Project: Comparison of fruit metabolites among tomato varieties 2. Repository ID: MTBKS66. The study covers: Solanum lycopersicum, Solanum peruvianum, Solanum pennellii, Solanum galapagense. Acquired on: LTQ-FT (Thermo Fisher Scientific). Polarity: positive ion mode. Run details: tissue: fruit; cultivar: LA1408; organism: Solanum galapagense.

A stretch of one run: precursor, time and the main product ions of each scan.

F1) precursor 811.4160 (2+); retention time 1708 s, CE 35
mass/charge|I
666.3451|0.10
680.4316|0.53
722.7479|0.10
723.5456|0.04
728.1937|0.05
736.9374|1.00
737.9034|0.05
788.3512|0.14
789.0809|0.05
793.6768|0.07
1066.4744|0.07
1164.6433|0.06
1165.5553|0.13
1166.5095|0.05
1222.5040|0.06

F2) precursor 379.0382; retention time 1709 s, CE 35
mass/charge|I
309.9586|0.32
310.9925|1.00

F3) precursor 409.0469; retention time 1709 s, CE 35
mass/charge|I
184.1408|0.14
272.7376|0.12
289.0534|0.06
315.1463|0.13
317.1388|0.08
329.1263|0.05
337.3582|0.05
351.7192|0.06
363.2375|0.05
366.8571|0.08
377.2272|0.15
381.3389|0.05
390.4721|0.81
391.1133|1.00
391.7478|0.14
400.3952|0.10

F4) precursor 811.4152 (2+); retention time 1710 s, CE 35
mass/charge|I
666.2635|0.15
680.2272|0.54
680.9879|0.19
722.8109|0.10
723.6044|0.07
728.1320|0.05
736.7870|1.00
737.4721|0.33
788.2723|0.15
788.9107|0.11
793.6194|0.06
995.3738|0.05
1065.3184|0.04
1066.4401|0.09
1164.4828|0.08
1165.5060|0.18
1166.4734|0.05
1222.5269|0.09

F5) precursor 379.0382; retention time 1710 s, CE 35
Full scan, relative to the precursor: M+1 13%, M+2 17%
mass/charge|I
309.9286|0.31
311.0299|1.00

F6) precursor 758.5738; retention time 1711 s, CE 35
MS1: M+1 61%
mass/charge|I
246.8544|0.18
281.1914|0.71
307.7104|0.26
326.8766|0.37
428.7722|0.17
467.3271|0.18
477.6888|0.20
496.3190|0.39
502.5016|1.00
503.3770|0.11
520.5876|0.20
533.2115|0.18
555.3693|0.21
575.3942|0.15
583.4967|0.41
593.7077|0.14
595.9190|0.33
640.5737|0.15
707.2272|0.60
721.9020|0.27
736.5301|0.19
749.3494|0.17

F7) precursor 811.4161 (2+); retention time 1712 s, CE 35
mass/charge|I
666.1976|0.14
679.8425|0.09
680.4762|0.52
722.8250|0.13
728.0272|0.05
736.7997|1.00
737.5086|0.21
788.2941|0.14
789.0043|0.05
793.6675|0.09
802.0521|0.04
1065.3519|0.05
1066.4302|0.08
1164.5404|0.08
1165.4713|0.19
1166.5034|0.06
1222.5278|0.07

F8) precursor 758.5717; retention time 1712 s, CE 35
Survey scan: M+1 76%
mass/charge|I
241.0638|0.11
281.1321|0.10
355.1677|0.09
405.2906|0.25
415.2375|0.06
470.5234|0.21
478.3794|0.23
491.5760|0.36
496.4886|0.74
502.5899|1.00
539.1995|0.16
553.6978|0.21
575.4017|0.32
612.4761|0.07
639.1838|0.15
680.5892|0.27
689.3530|0.15
700.8558|0.09
704.2830|0.11
722.8032|0.25
741.2665|0.28
755.9948|0.25

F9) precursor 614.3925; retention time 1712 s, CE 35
mass/charge|I
299.2975|0.04
313.1833|0.05
315.0929|0.04
339.3775|0.06
391.1584|0.05
400.4014|0.06
415.3549|0.05
448.2991|0.41
449.2331|1.00
478.5286|0.08
485.2419|0.09
501.2100|0.05
538.2236|0.11
568.1299|0.26
578.2127|0.20
582.5192|0.07
596.1688|0.29

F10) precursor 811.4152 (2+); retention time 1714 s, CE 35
mass/charge|I
666.3332|0.18
680.3627|0.66
722.8530|0.11
728.2308|0.08
736.7842|1.00
737.4904|0.35
788.4310|0.25
793.5534|0.12
802.1436|0.06
995.5172|0.05
1065.4211|0.04
1066.4297|0.10
1164.4932|0.07
1165.5140|0.22
1166.5797|0.05
1222.5404|0.07
1223.4816|0.04

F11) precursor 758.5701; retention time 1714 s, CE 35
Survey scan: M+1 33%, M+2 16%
mass/charge|I
265.3284|0.38
327.0218|0.30
328.1868|0.22
344.8379|0.14
413.2427|0.18
419.4250|0.36
478.0698|0.57
496.4139|1.00
502.4196|0.92
505.0313|0.10
520.3123|0.14
556.8627|0.12
596.3137|0.30
617.1765|0.27
622.3329|0.39
649.4868|0.34
656.8672|0.47
662.4085|0.12
677.0301|0.49
680.5287|0.68
724.3435|0.23
740.0106|0.31

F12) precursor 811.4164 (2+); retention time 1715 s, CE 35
mass/charge|I
308.1744|0.04
666.3348|0.15
680.2256|0.57
680.9598|0.12
722.8242|0.13
723.5484|0.06
736.7828|1.00
737.4966|0.41
788.5531|0.26
793.1724|0.05
793.9891|0.11
802.1433|0.07
995.6938|0.04
1065.5122|0.05
1066.4780|0.08
1164.4966|0.08
1165.5309|0.20
1166.5554|0.07
1222.5258|0.09

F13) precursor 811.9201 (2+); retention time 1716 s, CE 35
mass/charge|I
666.1824|0.07
666.8377|0.10
680.1959|0.26
680.9469|0.56
722.7447|0.08
723.5422|0.17
728.7141|0.08
736.8521|0.69
737.5648|1.00
738.4026|0.04
789.0264|0.30
794.0521|0.16
995.4822|0.05
1066.4272|0.06
1067.4189|0.08
1164.4598|0.05
1165.5005|0.14
1166.4878|0.19
1167.4734|0.04
1222.5883|0.06
1223.5234|0.08

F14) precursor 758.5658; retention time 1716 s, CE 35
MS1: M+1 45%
mass/charge|I
281.1983|0.18
303.2277|0.05
341.2291|0.13
376.1805|0.14
397.0435|0.22
429.0774|0.08
442.4211|0.19
478.8422|0.05
496.2420|0.18
502.5237|0.65
520.6310|0.25
521.3060|0.12
559.1763|1.00
575.6419|0.05
596.1940|0.17
617.3329|0.05
668.2969|0.08
689.8058|0.08
695.1575|0.55
705.2627|0.20
712.0059|0.08
739.8393|0.28

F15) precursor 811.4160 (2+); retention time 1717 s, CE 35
mass/charge|I
666.4394|0.19
680.3026|0.45
681.0206|0.10
722.8681|0.12
723.4883|0.07
728.0729|0.05
736.4412|0.21
737.0665|1.00
788.6537|0.14
794.0998|0.06
802.1365|0.06
995.5092|0.05
1065.5969|0.06
1066.5668|0.07
1164.5093|0.07
1165.5114|0.19
1166.5251|0.05
1222.5227|0.09

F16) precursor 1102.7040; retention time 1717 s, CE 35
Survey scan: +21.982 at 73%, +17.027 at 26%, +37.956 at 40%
mass/charge|I
340.3066|0.06
485.3634|0.15
486.3879|0.19
487.3342|0.05
607.3326|0.09
608.3427|0.07
647.2363|0.21
648.2153|0.35
665.2297|0.62
666.2596|1.00
746.4369|0.06
892.3480|0.13
893.5448|0.09
971.2491|0.08
989.3275|0.06
1044.3699|0.23
1074.4287|0.08
1084.6338|0.55

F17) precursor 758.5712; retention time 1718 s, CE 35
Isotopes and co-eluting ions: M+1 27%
mass/charge|I
249.1918|0.13
265.1656|0.09
267.0643|0.06
281.2535|0.20
325.1693|0.08
341.1161|0.08
496.4911|0.58
497.9864|0.06
502.4561|1.00
522.7866|0.08
586.1896|0.17
605.7921|0.21
623.0392|0.12
626.2906|0.08
629.2372|0.09
638.6614|0.08
656.2005|0.22
667.6107|0.15
709.5300|0.05
722.1027|0.08
732.9963|0.31

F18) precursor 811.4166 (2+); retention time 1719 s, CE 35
mass/charge|I
666.1789|0.09
680.3725|0.50
722.8587|0.12
728.4720|0.05
736.3227|0.08
736.9643|1.00
737.8971|0.05
788.5285|0.16
793.5875|0.07
1066.4415|0.05
1164.5720|0.05
1165.5104|0.15
1166.6401|0.05
1222.4852|0.05

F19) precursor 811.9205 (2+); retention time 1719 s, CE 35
mass/charge|I
666.1191|0.06
666.8922|0.12
680.1744|0.21
680.9648|0.35
722.9783|0.07
723.6124|0.10
736.6635|0.30
737.4377|1.00
738.4434|0.05
789.0214|0.22
794.1533|0.09
1066.5400|0.05
1067.4836|0.04
1164.4772|0.05
1165.4819|0.13
1166.5426|0.13
1223.5183|0.06

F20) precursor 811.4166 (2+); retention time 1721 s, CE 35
mass/charge|I
666.3761|0.12
680.2130|0.51
680.9638|0.19
722.7333|0.13
723.5591|0.06
736.7719|1.00
737.4747|0.41
788.3109|0.14
788.9335|0.10
793.1324|0.08
793.9822|0.06
802.2021|0.05
1065.5684|0.06
1066.4445|0.06
1164.5024|0.09
1165.5140|0.22
1166.5737|0.07
1222.4756|0.09

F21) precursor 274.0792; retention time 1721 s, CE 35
mass/charge|I
147.0041|0.67
148.0277|1.00
153.0368|1.00
154.0306|0.85
179.0610|0.04
180.0099|0.06
190.1283|0.06
232.1689|0.07

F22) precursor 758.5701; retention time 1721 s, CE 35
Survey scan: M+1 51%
mass/charge|I
259.1494|0.21
281.2536|0.29
323.9964|0.20
353.2262|0.16
418.1972|0.19
475.1863|0.07
478.4627|0.52
496.3808|0.42
502.4509|1.00
518.0963|0.27
528.3996|0.20
587.5095|0.11
595.8704|0.30
609.6207|0.17
624.3702|0.15
631.1636|0.43
667.6505|0.26
693.9045|0.13
698.1127|0.09
714.3699|0.12
717.4081|0.28
722.7592|0.11

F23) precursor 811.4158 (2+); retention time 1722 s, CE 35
mass/charge|I
666.1790|0.10
680.2584|0.39
680.9556|0.10
722.9605|0.11
736.9204|1.00
737.8958|0.05
788.5187|0.21
793.6050|0.08
1066.5925|0.06
1164.4895|0.06
1165.5222|0.15
1166.5696|0.05
1222.5498|0.06

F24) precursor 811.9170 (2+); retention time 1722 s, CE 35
mass/charge|I
666.9092|0.07
680.1891|0.19
680.8948|0.41
722.7285|0.05
723.5115|0.10
728.6555|0.04
736.6440|0.27
737.4526|1.00
738.3775|0.05
788.9924|0.22
794.1717|0.10
802.6916|0.07
1066.5544|0.07
1067.5187|0.04
1164.5022|0.06
1165.5302|0.12
1166.5417|0.19
1222.5142|0.04
1223.4937|0.06

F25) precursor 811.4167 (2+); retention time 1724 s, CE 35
mass/charge|I
666.4819|0.10
679.8206|0.08
680.4526|0.46
723.0594|0.11
727.8559|0.05
736.8943|1.00
788.2391|0.10
789.0212|0.09
793.5092|0.06
794.4135|0.05
1066.3334|0.09
1164.4883|0.08
1165.5043|0.14
1166.5034|0.04
1222.5990|0.06

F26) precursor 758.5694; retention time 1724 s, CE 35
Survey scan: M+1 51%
mass/charge|I
266.9751|0.26
281.1561|0.41
311.1089|0.36
336.3400|0.44
341.1912|0.23
363.2897|0.29
427.2330|0.14
443.3719|0.37
478.2042|1.00
496.4338|0.20
502.2628|0.80
561.2127|0.26
591.7054|0.56
596.4923|0.29
611.4116|0.15
617.6440|0.15
668.1415|0.26
672.2624|0.56
711.7733|0.31
722.1717|0.12
726.5605|0.34
740.4386|0.26

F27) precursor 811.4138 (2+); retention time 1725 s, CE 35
mass/charge|I
666.2250|0.15
666.9366|0.04
680.2332|0.56
680.9854|0.17
722.7972|0.11
723.4359|0.05
728.0908|0.08
736.7757|1.00
737.4709|0.31
788.3258|0.17
788.9442|0.08
793.7785|0.12
802.0289|0.05
1065.4380|0.05
1066.5154|0.08
1164.6206|0.11
1165.5569|0.17
1166.5239|0.06
1221.6968|0.04
1222.5687|0.07

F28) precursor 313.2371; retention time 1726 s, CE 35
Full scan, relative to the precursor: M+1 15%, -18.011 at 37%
mass/charge|I
123.0871|0.06
203.9950|0.07
205.0204|0.10
206.0489|0.15
207.0941|0.07
211.0497|0.05
212.2300|0.06
227.9967|0.05
243.2505|0.09
245.9768|0.08
247.0975|0.65
248.1335|0.30
249.1332|0.41
269.1042|0.05
270.9452|0.32
277.0886|0.05
283.8458|0.12
285.0102|1.00
286.0374|0.35
291.8206|0.05
295.2208|0.75

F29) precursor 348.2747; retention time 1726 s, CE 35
mass/charge|I
108.9751|0.05
155.1612|0.36
172.9590|1.00
212.9237|0.07
277.2530|0.06
295.2240|0.51
312.2784|0.07
313.0314|0.31
330.2892|0.06

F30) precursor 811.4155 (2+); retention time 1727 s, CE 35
mass/charge|I
666.1789|0.15
679.8149|0.10
680.4788|0.57
722.7677|0.10
723.4830|0.07
727.8002|0.05
728.5436|0.06
736.7599|1.00
737.4986|0.37
788.5368|0.31
793.3422|0.06
794.0037|0.08
802.1247|0.05
995.4449|0.04
1065.4915|0.04
1066.4865|0.09
1164.5956|0.10
1165.5684|0.19
1166.6338|0.08
1222.4828|0.10
